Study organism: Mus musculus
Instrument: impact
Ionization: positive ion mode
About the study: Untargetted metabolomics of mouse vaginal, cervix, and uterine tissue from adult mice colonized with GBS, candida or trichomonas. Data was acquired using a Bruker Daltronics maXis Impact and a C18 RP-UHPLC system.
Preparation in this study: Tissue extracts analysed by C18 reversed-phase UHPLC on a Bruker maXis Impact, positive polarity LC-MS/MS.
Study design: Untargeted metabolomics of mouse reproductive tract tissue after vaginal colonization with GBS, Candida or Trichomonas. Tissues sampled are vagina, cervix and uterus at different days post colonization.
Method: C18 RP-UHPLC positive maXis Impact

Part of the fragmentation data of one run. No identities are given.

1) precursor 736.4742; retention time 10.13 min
peakList = [(81.070, 2), (86.096, 3), (95.085, 4), (107.084, 2), (109.100, 2), (120.964, 29), (123.114, 3), (124.998, 2), (137.128, 4), (138.973, 2), (146.978, 6), (147.114, 2), (164.005, 56), (184.069, 100), (185.072, 6), (245.221, 3), (263.234, 7), (306.271, 4), (337.271, 4), (437.199, 3), (555.428, 2), (573.472, 26), (574.479, 12), (595.458, 32), (596.461, 14), (597.465, 5), (599.492, 82), (600.494, 19), (641.409, 3), (693.430, 17), (694.437, 12), (700.476, 4), (701.491, 2), (734.457, 3), (734.553, 5), (736.472, 37)]

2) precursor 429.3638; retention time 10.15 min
peakList = [(90.975, 7), (121.098, 3), (131.081, 3), (137.093, 7), (145.096, 2), (149.094, 11), (158.959, 10), (159.112, 5), (163.071, 3), (163.109, 17), (165.088, 100), (166.062, 3), (166.091, 9), (173.089, 3), (175.109, 6), (176.082, 3), (177.086, 17), (187.106, 3), (189.123, 3), (191.101, 13), (204.108, 3), (205.118, 21), (215.138, 3), (219.135, 7), (226.949, 4), (233.151, 5), (234.155, 3), (247.162, 3), (275.194, 3), (289.209, 4), (303.227, 6), (387.361, 2), (401.341, 3), (429.363, 9)]

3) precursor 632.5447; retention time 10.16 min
peakList = [(158.961, 3), (184.068, 3), (226.948, 4), (629.460, 11), (630.469, 7), (630.527, 29), (632.544, 100)]

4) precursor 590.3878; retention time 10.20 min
peakList = [(331.208, 4), (587.531, 61), (588.538, 25), (590.386, 100)]

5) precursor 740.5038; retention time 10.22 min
peakList = [(72.081, 11), (81.069, 2), (95.083, 5), (97.098, 2), (120.963, 9), (121.098, 3), (133.099, 3), (135.112, 3), (146.978, 11), (161.127, 3), (164.004, 13), (184.069, 24), (192.035, 5), (263.230, 5), (265.244, 3), (306.275, 2), (319.254, 2), (337.267, 5), (495.429, 2), (555.421, 4), (573.476, 2), (574.481, 6), (575.476, 3), (595.466, 3), (596.462, 9), (597.462, 2), (599.490, 100), (600.493, 48), (601.498, 9), (603.513, 4), (641.407, 3), (694.434, 4), (700.473, 4), (737.477, 9), (738.487, 30), (740.507, 4)]

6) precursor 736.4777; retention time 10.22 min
peakList = [(72.081, 11), (81.069, 4), (86.096, 2), (120.963, 19), (121.099, 2), (124.997, 3), (135.113, 4), (145.993, 4), (146.979, 8), (149.128, 2), (164.004, 41), (164.992, 2), (182.016, 3), (184.069, 100), (185.073, 10), (192.037, 5), (226.947, 3), (263.230, 4), (306.270, 5), (337.264, 6), (555.419, 4), (573.473, 20), (574.481, 6), (595.455, 35), (596.460, 13), (597.474, 5), (599.490, 71), (600.492, 14), (693.429, 23), (694.438, 8), (717.138, 2), (733.512, 5), (734.437, 2), (734.474, 2), (734.548, 7), (736.470, 35)]

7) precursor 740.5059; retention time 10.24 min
peakList = [(72.082, 17), (95.084, 3), (109.100, 3), (120.965, 6), (121.099, 3), (133.098, 2), (135.114, 2), (146.978, 14), (149.129, 4), (164.004, 15), (184.069, 28), (192.036, 5), (261.213, 2), (263.231, 5), (304.258, 2), (306.273, 4), (337.266, 3), (517.401, 2), (573.479, 3), (574.478, 6), (595.453, 2), (596.466, 7), (597.473, 4), (599.490, 100), (600.493, 45), (601.499, 10), (603.523, 10), (680.410, 2), (694.428, 7), (700.477, 5), (701.462, 3), (737.479, 11), (737.559, 3), (738.372, 2), (738.488, 48), (740.498, 7)]

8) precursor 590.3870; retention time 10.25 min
peakList = [(184.883, 2), (587.535, 36), (588.537, 14), (590.387, 100)]

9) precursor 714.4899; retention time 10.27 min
peakList = [(72.082, 4), (81.068, 2), (95.085, 4), (97.100, 3), (109.099, 11), (121.096, 4), (123.113, 2), (133.099, 3), (146.979, 12), (149.128, 3), (170.053, 10), (184.070, 22), (211.203, 4), (239.230, 5), (261.211, 5), (263.228, 4), (304.260, 2), (335.246, 4), (521.451, 2), (530.479, 3), (547.355, 3), (547.459, 64), (548.463, 15), (572.530, 4), (573.404, 6), (573.475, 100), (574.418, 5), (574.480, 42), (575.483, 9), (577.507, 5), (641.393, 3), (654.472, 4), (655.468, 2), (700.469, 3), (711.532, 2), (712.470, 5)]

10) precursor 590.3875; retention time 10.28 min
peakList = [(184.885, 4), (226.946, 3), (252.870, 3), (587.534, 47), (588.536, 26), (590.389, 100)]

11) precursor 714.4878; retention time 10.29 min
peakList = [(72.082, 5), (81.071, 4), (85.103, 3), (95.083, 6), (109.097, 5), (121.098, 4), (135.115, 4), (146.980, 11), (163.144, 4), (170.054, 17), (184.068, 22), (211.201, 3), (226.942, 3), (239.233, 7), (245.215, 3), (282.270, 5), (304.256, 3), (313.266, 4), (528.463, 4), (530.482, 6), (543.423, 3), (547.458, 74), (548.462, 25), (549.466, 6), (572.533, 4), (573.405, 5), (573.474, 100), (574.478, 37), (575.484, 8), (577.502, 6), (652.454, 3), (654.463, 6), (655.467, 3), (700.468, 7), (711.512, 3), (712.475, 7)]

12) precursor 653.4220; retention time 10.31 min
peakList = [(184.069, 48), (317.195, 9), (319.217, 11), (375.247, 14), (584.491, 22), (650.437, 10), (653.422, 100)]

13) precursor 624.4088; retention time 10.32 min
peakList = [(475.983, 2), (477.978, 4), (539.992, 10), (558.002, 3), (622.013, 100), (624.408, 8)]

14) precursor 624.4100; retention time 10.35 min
peakList = [(475.982, 2), (477.978, 4), (539.992, 9), (558.004, 4), (622.014, 100), (624.410, 13)]

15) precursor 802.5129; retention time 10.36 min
peakList = [(86.095, 15), (90.975, 5), (146.978, 100), (164.990, 5), (184.069, 49), (226.945, 8), (263.233, 4), (465.224, 5), (597.477, 24), (598.480, 14), (599.487, 6), (601.500, 15), (602.512, 4), (619.457, 52), (620.462, 32), (621.461, 12), (622.472, 5), (623.484, 22), (624.485, 10), (743.441, 39), (744.456, 16), (745.452, 8), (747.476, 16), (748.473, 7), (780.838, 5), (802.518, 63)]

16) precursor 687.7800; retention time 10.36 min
peakList = [(120.962, 8), (164.005, 32), (184.068, 53), (194.998, 4), (521.430, 4), (522.513, 7), (544.493, 42), (545.491, 20), (546.510, 15), (547.454, 9), (547.516, 6), (548.466, 8), (548.525, 38), (549.531, 16), (627.419, 4), (642.467, 29), (643.469, 12), (685.426, 11), (685.506, 27), (687.781, 100)]

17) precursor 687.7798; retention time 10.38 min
peakList = [(86.097, 3), (120.966, 7), (146.980, 4), (164.004, 22), (184.069, 45), (226.945, 4), (521.446, 4), (522.505, 9), (523.513, 3), (544.491, 28), (545.503, 8), (546.506, 5), (547.456, 4), (547.516, 6), (548.526, 36), (549.528, 13), (562.499, 3), (642.467, 19), (643.463, 8), (685.419, 7), (685.506, 21), (687.784, 100)]

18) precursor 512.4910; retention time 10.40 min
peakList = [(95.083, 5), (106.952, 3), (107.966, 3), (109.099, 4), (111.111, 3), (158.960, 3), (226.947, 3), (228.226, 57), (229.229, 7), (252.263, 4), (254.279, 9), (255.279, 4), (256.257, 6), (266.277, 43), (267.281, 6), (284.233, 5), (284.287, 82), (285.290, 22), (302.295, 13), (476.468, 13), (477.481, 3), (478.486, 3), (492.537, 3), (493.543, 3), (494.480, 100), (495.483, 30), (496.493, 4), (509.565, 5), (510.540, 8), (512.485, 7)]

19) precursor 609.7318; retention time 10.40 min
peakList = [(608.721, 8), (609.059, 10), (609.399, 100), (609.517, 3), (609.574, 2), (609.633, 2), (609.731, 86), (609.831, 2), (609.903, 2), (610.067, 65)]

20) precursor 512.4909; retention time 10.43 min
peakList = [(109.101, 5), (137.128, 5), (158.960, 6), (228.225, 41), (240.261, 6), (254.277, 5), (255.277, 7), (256.257, 7), (266.277, 45), (267.281, 15), (284.288, 98), (285.291, 19), (286.291, 5), (302.297, 11), (303.299, 5), (476.476, 18), (477.466, 5), (492.544, 7), (494.480, 100), (495.486, 47), (509.557, 9), (510.545, 18), (512.489, 6)]

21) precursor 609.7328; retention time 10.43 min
peakList = [(389.242, 2), (447.290, 1), (505.319, 1), (609.734, 100)]

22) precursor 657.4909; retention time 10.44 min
peakList = [(146.979, 2), (317.203, 9), (318.201, 2), (321.232, 21), (322.232, 4), (323.243, 2), (337.265, 6), (339.281, 6), (373.222, 3), (377.251, 4), (534.473, 2), (655.331, 2), (655.473, 48), (657.489, 100)]

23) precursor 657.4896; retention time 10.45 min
peakList = [(265.962, 2), (317.201, 11), (321.231, 21), (322.235, 3), (323.244, 3), (337.265, 3), (339.281, 2), (373.224, 3), (377.261, 4), (534.467, 2), (654.437, 2), (655.378, 2), (655.473, 56), (657.490, 100)]

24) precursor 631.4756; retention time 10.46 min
peakList = [(158.958, 2), (226.944, 5), (293.202, 5), (319.217, 8), (321.233, 9), (322.242, 3), (375.242, 4), (560.487, 3), (585.512, 3), (609.404, 4), (609.734, 4), (610.081, 4), (629.457, 7), (629.501, 5), (631.475, 100)]

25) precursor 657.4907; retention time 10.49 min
peakList = [(317.201, 3), (319.218, 4), (321.230, 10), (322.235, 5), (337.267, 3), (522.502, 3), (534.471, 3), (655.470, 9), (657.489, 100)]

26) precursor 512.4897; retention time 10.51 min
peakList = [(67.056, 2), (81.069, 3), (83.084, 4), (95.084, 9), (109.098, 5), (123.115, 2), (228.226, 61), (229.229, 12), (238.242, 3), (254.278, 10), (255.281, 3), (256.256, 6), (266.276, 60), (267.280, 15), (268.284, 3), (284.286, 100), (285.291, 21), (286.295, 2), (302.298, 12), (476.468, 10), (477.471, 3), (494.480, 97), (495.482, 38), (496.484, 7), (512.490, 5)]

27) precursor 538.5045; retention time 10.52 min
peakList = [(81.068, 4), (83.084, 2), (95.087, 3), (97.099, 2), (109.099, 5), (111.114, 3), (137.127, 2), (149.126, 2), (226.248, 4), (237.214, 2), (238.246, 34), (239.248, 4), (240.253, 2), (254.274, 2), (256.255, 53), (257.259, 7), (266.276, 13), (267.285, 3), (274.267, 8), (282.272, 16), (284.287, 23), (285.292, 4), (299.297, 7), (302.296, 6), (310.300, 6), (311.305, 2), (327.331, 9), (328.326, 2), (502.485, 9), (503.486, 5), (520.495, 100), (521.498, 35), (522.504, 7), (535.474, 6), (538.502, 6)]

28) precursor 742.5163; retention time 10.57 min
peakList = [(72.081, 7), (95.085, 5), (107.084, 7), (109.097, 5), (121.099, 7), (149.125, 5), (153.124, 4), (170.049, 16), (184.069, 100), (226.943, 6), (237.216, 7), (263.232, 8), (265.249, 4), (337.264, 4), (573.474, 77), (574.478, 26), (575.488, 8), (599.484, 46), (600.370, 4), (600.492, 25), (601.496, 4), (603.523, 14), (604.519, 5), (605.533, 6), (721.803, 6), (739.491, 6), (742.520, 8)]

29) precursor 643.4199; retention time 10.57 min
peakList = [(642.488, 2), (642.747, 2), (643.081, 2), (643.270, 2), (643.419, 100), (643.500, 3), (643.556, 4), (643.632, 3), (643.754, 99)]

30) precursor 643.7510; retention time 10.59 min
peakList = [(226.944, 2), (641.508, 1), (641.897, 1), (643.754, 100)]

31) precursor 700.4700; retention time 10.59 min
peakList = [(86.095, 7), (124.997, 4), (146.978, 33), (164.986, 2), (184.068, 100), (185.069, 3), (226.945, 8), (385.164, 2), (495.425, 19), (496.427, 5), (517.407, 18), (518.412, 9), (519.410, 2), (561.480, 6), (640.437, 3), (641.397, 19), (642.398, 8), (643.752, 2), (700.468, 28)]

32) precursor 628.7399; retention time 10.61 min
peakList = [(218.914, 3), (226.941, 4), (283.256, 5), (319.215, 11), (375.243, 4), (560.483, 29), (561.493, 8), (562.491, 4), (625.386, 3), (628.743, 100)]

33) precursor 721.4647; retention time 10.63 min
peakList = [(86.097, 6), (90.975, 6), (146.977, 70), (158.959, 7), (164.986, 5), (184.068, 15), (226.942, 8), (397.265, 12), (398.265, 5), (521.439, 40), (543.421, 52), (577.346, 4), (586.499, 20), (587.507, 6), (667.411, 49), (719.441, 9), (719.551, 5), (721.462, 100)]

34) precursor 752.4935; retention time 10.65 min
peakList = [(86.095, 7), (146.977, 100), (164.990, 5), (184.067, 38), (226.942, 5), (361.260, 5), (547.453, 29), (548.461, 14), (568.490, 13), (569.369, 5), (569.436, 53), (570.439, 26), (571.449, 6), (692.456, 8), (693.421, 60), (694.427, 27), (695.437, 9), (707.113, 7), (709.358, 39), (710.359, 28), (711.354, 14), (712.360, 8), (726.494, 5), (727.488, 4), (749.499, 5), (750.486, 7), (752.496, 86)]

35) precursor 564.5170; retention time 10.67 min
peakList = [(81.070, 4), (90.975, 2), (95.083, 6), (97.097, 2), (109.099, 4), (158.959, 7), (226.944, 12), (254.275, 6), (263.227, 2), (266.276, 47), (267.280, 9), (282.272, 3), (284.285, 78), (285.289, 18), (286.289, 2), (302.294, 14), (303.301, 4), (528.497, 9), (529.498, 5), (546.407, 4), (546.507, 100), (547.510, 37), (548.510, 9), (564.523, 4)]

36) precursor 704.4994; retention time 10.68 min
peakList = [(146.977, 6), (184.067, 100), (185.071, 5), (496.430, 2), (642.400, 2), (701.468, 3), (704.497, 5)]

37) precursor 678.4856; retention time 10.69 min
peakList = [(124.998, 3), (184.067, 100), (185.071, 7)]

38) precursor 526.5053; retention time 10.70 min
peakList = [(109.098, 7), (158.958, 3), (242.241, 40), (243.244, 6), (253.267, 4), (254.278, 8), (256.254, 4), (266.278, 31), (267.277, 12), (270.269, 4), (284.286, 75), (285.292, 21), (302.297, 15), (303.299, 4), (490.486, 9), (491.484, 4), (508.432, 5), (508.495, 100), (509.499, 35), (510.497, 5), (523.587, 8), (526.505, 7)]

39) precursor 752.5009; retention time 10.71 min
peakList = [(86.095, 7), (135.114, 3), (146.977, 57), (164.988, 3), (184.068, 16), (361.264, 5), (547.454, 21), (548.459, 7), (551.484, 2), (568.496, 5), (569.377, 2), (569.438, 34), (570.443, 17), (571.446, 3), (692.474, 8), (693.324, 3), (693.429, 30), (694.429, 14), (695.433, 6), (709.359, 100), (710.362, 44), (711.268, 3), (711.363, 50), (712.360, 17), (713.362, 4), (749.490, 4), (750.481, 3), (752.498, 48)]

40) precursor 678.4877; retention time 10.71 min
peakList = [(124.996, 4), (184.068, 100), (185.071, 5), (676.773, 4)]
